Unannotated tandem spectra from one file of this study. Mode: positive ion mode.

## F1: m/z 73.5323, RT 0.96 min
-----
56.0502  1.000
-----

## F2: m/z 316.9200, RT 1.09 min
-----
136.9402  1.000
190.0974  0.188
95.0608  0.171
238.1184  0.166
110.0715  0.065
81.0452  0.057
-----

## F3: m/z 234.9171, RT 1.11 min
-----
136.9402  1.000
-----

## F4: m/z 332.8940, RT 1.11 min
-----
136.9402  1.000
-----

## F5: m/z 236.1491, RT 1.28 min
-----
58.0658  1.000
87.0445  0.201
75.0446  0.142
131.0704  0.091
105.0551  0.052
97.0288  0.034
-----

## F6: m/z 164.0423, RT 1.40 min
-----
82.0143  1.000
100.0247  0.676
123.0405  0.233
-----

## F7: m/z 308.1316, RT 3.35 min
-----
163.0389  1.000
84.0813  0.287
-----

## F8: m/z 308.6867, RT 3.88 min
-----
163.0389  1.000
147.1127  0.611
84.0812  0.438
86.0969  0.418
135.0441  0.260
130.0863  0.233
145.0284  0.228
70.0657  0.216
117.0337  0.203
211.1189  0.181
-----

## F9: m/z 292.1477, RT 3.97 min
-----
163.0389  1.000
114.1028  0.400
135.0441  0.294
72.0813  0.152
89.0390  0.105
204.1018  0.041
-----

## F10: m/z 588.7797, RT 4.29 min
-----
546.7589  1.000
561.7640  0.684
579.7747  0.610
229.1545  0.464
110.0715  0.350
325.1181  0.133
552.7587  0.130
285.1231  0.114
136.0757  0.100
432.6853  0.091
-----

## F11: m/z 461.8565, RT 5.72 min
-----
114.0916  1.000
461.8565  0.953
227.1753  0.225
96.0811  0.158
209.1647  0.151
453.3407  0.101
340.2591  0.097
322.2486  0.079
131.1179  0.068
145.0495  0.060
-----

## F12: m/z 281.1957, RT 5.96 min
-----
59.0498  1.000
89.0601  0.491
103.0757  0.480
149.0233  0.403
120.0809  0.101
161.1170  0.068
69.0705  0.067
81.0704  0.067
67.0548  0.067
240.9492  0.066
-----

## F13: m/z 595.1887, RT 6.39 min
-----
271.0597  1.000
433.1124  0.446
235.1690  0.323
85.0288  0.040
179.1065  0.036
145.0495  0.026
-----

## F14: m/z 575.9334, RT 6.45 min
-----
575.9338  1.000
114.0915  0.200
228.1592  0.089
566.4257  0.082
235.1691  0.062
341.2431  0.062
209.1647  0.058
217.1586  0.056
322.2486  0.043
452.3586  0.036
-----

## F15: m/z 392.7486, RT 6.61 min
-----
89.0601  1.000
133.0860  0.575
177.1121  0.311
73.0290  0.197
221.1382  0.180
199.1252  0.163
149.0234  0.144
384.2349  0.142
124.0808  0.110
102.0679  0.109
-----

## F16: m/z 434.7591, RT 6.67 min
-----
89.0601  1.000
133.0860  0.534
426.2455  0.361
69.0341  0.256
177.1121  0.176
99.0444  0.169
111.0443  0.131
83.0496  0.118
241.1357  0.118
263.1487  0.109
-----

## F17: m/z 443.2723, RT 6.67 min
-----
89.0601  1.000
426.7473  0.872
133.0859  0.483
69.0341  0.295
177.1121  0.195
111.0443  0.132
263.1488  0.094
303.0973  0.091
155.0702  0.085
219.1489  0.083
-----

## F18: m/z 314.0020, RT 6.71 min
-----
62.0607  1.000
273.1120  0.274
252.9493  0.271
151.0390  0.151
184.9597  0.138
299.0911  0.114
191.0703  0.084
241.0855  0.080
181.0647  0.078
153.0699  0.076
-----

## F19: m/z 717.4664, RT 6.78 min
-----
249.0602  1.000
105.0186  0.869
127.0392  0.823
-----

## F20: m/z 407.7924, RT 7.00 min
-----
407.7900  1.000
114.0916  0.323
398.7868  0.212
342.2448  0.071
128.1070  0.067
287.1963  0.067
96.0811  0.062
69.0705  0.041
209.1646  0.032
86.0969  0.028
-----

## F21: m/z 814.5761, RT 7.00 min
-----
103.2579  1.000
-----

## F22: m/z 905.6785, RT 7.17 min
-----
322.2491  1.000
548.4174  0.783
209.1647  0.629
-----

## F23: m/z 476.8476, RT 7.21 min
-----
114.0916  1.000
315.0496  0.828
228.1593  0.245
341.2431  0.119
96.0812  0.098
453.3425  0.092
209.1648  0.091
69.0704  0.069
410.3066  0.030
397.2920  0.028
-----

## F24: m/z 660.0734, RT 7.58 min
-----
654.3983  1.000
660.0730  0.748
648.7227  0.336
177.1121  0.146
221.1384  0.057
503.3060  0.054
415.2535  0.051
547.3331  0.048
371.2269  0.047
327.2010  0.046
-----

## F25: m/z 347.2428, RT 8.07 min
-----
293.2108  1.000
93.0703  0.547
81.0704  0.514
69.0705  0.421
109.0651  0.387
107.0858  0.383
67.0549  0.358
203.1277  0.344
55.0549  0.321
139.1118  0.298
-----

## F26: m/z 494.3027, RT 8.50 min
-----
494.3026  1.000
86.0969  0.788
437.7605  0.348
227.1025  0.119
353.7155  0.085
169.0970  0.073
112.0871  0.070
199.1075  0.059
402.2417  0.057
141.1022  0.054
-----

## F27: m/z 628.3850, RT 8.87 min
-----
623.0441  1.000
215.1277  0.771
617.0382  0.701
133.0860  0.498
177.1121  0.242
259.1540  0.169
347.2060  0.132
303.1800  0.110
503.3065  0.095
235.0958  0.094
-----

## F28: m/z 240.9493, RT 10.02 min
-----
68.9977  1.000
94.0417  0.846
90.0468  0.807
-----

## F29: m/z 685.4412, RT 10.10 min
-----
673.7624  1.000
323.2578  0.875
685.4413  0.795
667.7566  0.403
279.2317  0.279
177.1121  0.155
662.0825  0.070
371.2274  0.067
415.2535  0.065
503.3056  0.062
-----

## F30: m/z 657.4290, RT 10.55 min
-----
323.2577  1.000
640.4119  0.301
133.0859  0.222
279.2315  0.137
177.1120  0.083
99.0444  0.079
631.4055  0.077
95.0859  0.059
305.2471  0.051
155.0702  0.045
-----

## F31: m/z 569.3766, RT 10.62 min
-----
323.2578  1.000
551.8582  0.389
89.0601  0.347
279.2316  0.269
569.3764  0.268
133.0860  0.221
95.0859  0.134
99.0444  0.117
542.8530  0.108
81.0704  0.106
-----

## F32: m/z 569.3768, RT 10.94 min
-----
323.2576  1.000
551.8578  0.457
89.0601  0.308
279.2315  0.262
133.0859  0.243
569.3762  0.240
543.3520  0.149
81.0703  0.119
95.0859  0.114
107.0858  0.104
-----

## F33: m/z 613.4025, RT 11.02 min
-----
323.2577  1.000
595.8841  0.533
89.0601  0.308
133.0859  0.198
279.2316  0.176
587.3788  0.123
95.0859  0.104
177.1120  0.087
109.1015  0.069
113.0963  0.056
-----

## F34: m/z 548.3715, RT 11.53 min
-----
325.2735  1.000
89.0602  0.406
530.8531  0.317
133.0860  0.258
521.8480  0.217
307.2631  0.161
548.3710  0.121
97.1016  0.120
95.0860  0.117
177.1121  0.107
-----

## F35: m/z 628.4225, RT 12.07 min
-----
611.3910  1.000
307.2629  0.854
325.2735  0.640
133.0860  0.431
588.3879  0.259
95.0860  0.163
99.0444  0.161
177.1121  0.157
109.1015  0.151
602.3768  0.126
-----

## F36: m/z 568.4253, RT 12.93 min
-----
476.3645  1.000
119.0857  0.714
145.1012  0.540
135.1168  0.468
175.1481  0.447
134.1048  0.447
107.0859  0.440
173.1325  0.393
159.1169  0.385
171.1169  0.373
-----

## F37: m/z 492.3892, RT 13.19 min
-----
325.2733  1.000
195.1225  0.346
95.0859  0.304
81.0704  0.264
69.0705  0.207
109.1014  0.162
133.1011  0.127
57.0705  0.125
-----

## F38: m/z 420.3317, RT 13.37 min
-----
57.0706  1.000
101.0601  0.299
73.0290  0.299
-----

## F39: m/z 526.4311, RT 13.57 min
-----
89.0602  1.000
133.0860  0.705
-----

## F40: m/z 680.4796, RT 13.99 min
-----
495.2653  1.000
114.2631  0.130
80.8296  0.118
-----

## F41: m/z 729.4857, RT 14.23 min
-----
309.2784  1.000
133.0860  0.188
111.0440  0.058
-----

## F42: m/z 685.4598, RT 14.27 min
-----
429.0882  1.000
359.0280  0.683
309.2784  0.576
73.0473  0.426
341.0175  0.282
89.0601  0.272
239.0947  0.252
149.0448  0.221
221.0842  0.208
225.0427  0.201
-----

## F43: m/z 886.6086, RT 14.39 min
-----
283.2629  1.000
89.0601  0.137
133.0860  0.137
-----

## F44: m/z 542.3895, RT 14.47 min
-----
283.2629  1.000
89.0602  0.417
133.0859  0.326
-----

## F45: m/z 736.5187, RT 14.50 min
-----
74.0970  1.000
89.0601  0.436
133.0860  0.264
155.0705  0.238
-----

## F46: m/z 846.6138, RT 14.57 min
-----
89.0602  1.000
133.0860  0.783
-----

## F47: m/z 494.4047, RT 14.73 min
-----
89.0601  1.000
133.0859  0.718
71.0861  0.573
83.0860  0.490
-----

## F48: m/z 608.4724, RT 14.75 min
-----
89.0602  1.000
133.0860  0.777
-----

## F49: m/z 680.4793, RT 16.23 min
-----
496.2684  1.000
57.0705  0.037
-----

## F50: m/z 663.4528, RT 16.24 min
-----
551.3281  1.000
-----

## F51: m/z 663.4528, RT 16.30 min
-----
57.0703  1.000
108.5455  0.318
-----

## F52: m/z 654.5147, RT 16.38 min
-----
89.0602  1.000
133.0860  0.668
-----

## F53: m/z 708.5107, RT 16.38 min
-----
551.3286  1.000
69.8345  0.219
-----

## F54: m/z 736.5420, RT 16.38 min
-----
74.0969  1.000
-----

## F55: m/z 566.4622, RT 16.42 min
-----
311.2941  1.000
89.0601  0.065
-----

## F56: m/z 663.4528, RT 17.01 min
-----
57.0703  1.000
88.9044  0.477
-----
